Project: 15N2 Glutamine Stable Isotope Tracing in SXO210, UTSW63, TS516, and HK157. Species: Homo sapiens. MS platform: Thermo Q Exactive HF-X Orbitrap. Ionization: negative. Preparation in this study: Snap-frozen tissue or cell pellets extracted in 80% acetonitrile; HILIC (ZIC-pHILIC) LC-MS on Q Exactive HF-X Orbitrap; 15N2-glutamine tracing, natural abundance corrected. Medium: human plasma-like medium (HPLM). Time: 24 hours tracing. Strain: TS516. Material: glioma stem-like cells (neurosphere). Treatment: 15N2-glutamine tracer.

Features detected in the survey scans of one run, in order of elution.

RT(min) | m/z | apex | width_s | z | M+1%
1.09 | 716.524 | 5.9e5 | 17 | 1 | 43
1.09 | 336.327 | 4.2e5 | 5 | - | -
1.09 | 710.314 | 4.2e5 | 3 | - | -
1.09 | 223.028 | 4.1e5 | 8 | - | -
1.09 | 738.345 | 3.2e5 | 5 | - | -
1.09 | 682.283 | 2.7e5 | 5 | - | -
1.09 | 186.113 | 1.9e5 | 8 | - | -
1.09 | 659.412 | 1.5e5 | 10 | - | -
1.11 | 742.540 | 7.7e5 | 13 | 1 | 43
1.11 | 818.592 | 7.4e5 | 17 | 1 | 62
1.11 | 790.562 | 7.0e5 | 16 | 1 | 53
1.11 | 435.957 | 6.6e5 | 6 | - | -
1.11 | 205.159 | 6.3e5 | 8 | 1 | 15
1.11 | 473.282 | 6.0e5 | 7 | 1 | 30
1.11 | 277.184 | 5.3e5 | 7 | - | -
1.11 | 700.529 | 4.5e5 | 15 | 1 | 49
1.11 | 305.248 | 3.8e5 | 11 | - | -
1.11 | 228.033 | 3.8e5 | 5 | - | -
1.11 | 752.560 | 3.4e5 | 7 | - | -
1.11 | 224.856 | 3.2e5 | 20 | - | -
1.11 | 367.358 | 3.1e5 | 10 | - | -
1.11 | 321.174 | 3.1e5 | 6 | - | -
1.11 | 239.059 | 3.0e5 | 10 | - | -
1.11 | 744.556 | 3.0e5 | 10 | - | -
1.11 | 226.181 | 3.0e5 | 7 | - | -
1.11 | 209.085 | 3.0e5 | 5 | - | -
1.11 | 291.200 | 3.0e5 | 6 | - | -
1.11 | 764.545 | 3.0e5 | 7 | - | -
1.11 | 303.233 | 2.7e5 | 14 | - | -
1.11 | 248.080 | 2.6e5 | 5 | - | -
1.11 | 218.986 | 2.5e5 | 6 | - | -
1.11 | 714.508 | 2.5e5 | 18 | - | -
1.11 | 309.174 | 2.4e5 | 7 | - | -
1.11 | 726.545 | 2.4e5 | 17 | 1 | 52
1.11 | 722.513 | 2.4e5 | 6 | - | -
1.11 | 269.131 | 2.3e5 | 7 | - | -
1.11 | 724.529 | 2.2e5 | 13 | 1 | 41
1.11 | 267.233 | 2.2e5 | 11 | - | -
1.11 | 239.201 | 2.1e5 | 5 | - | -
1.11 | 299.259 | 2.1e5 | 16 | - | -
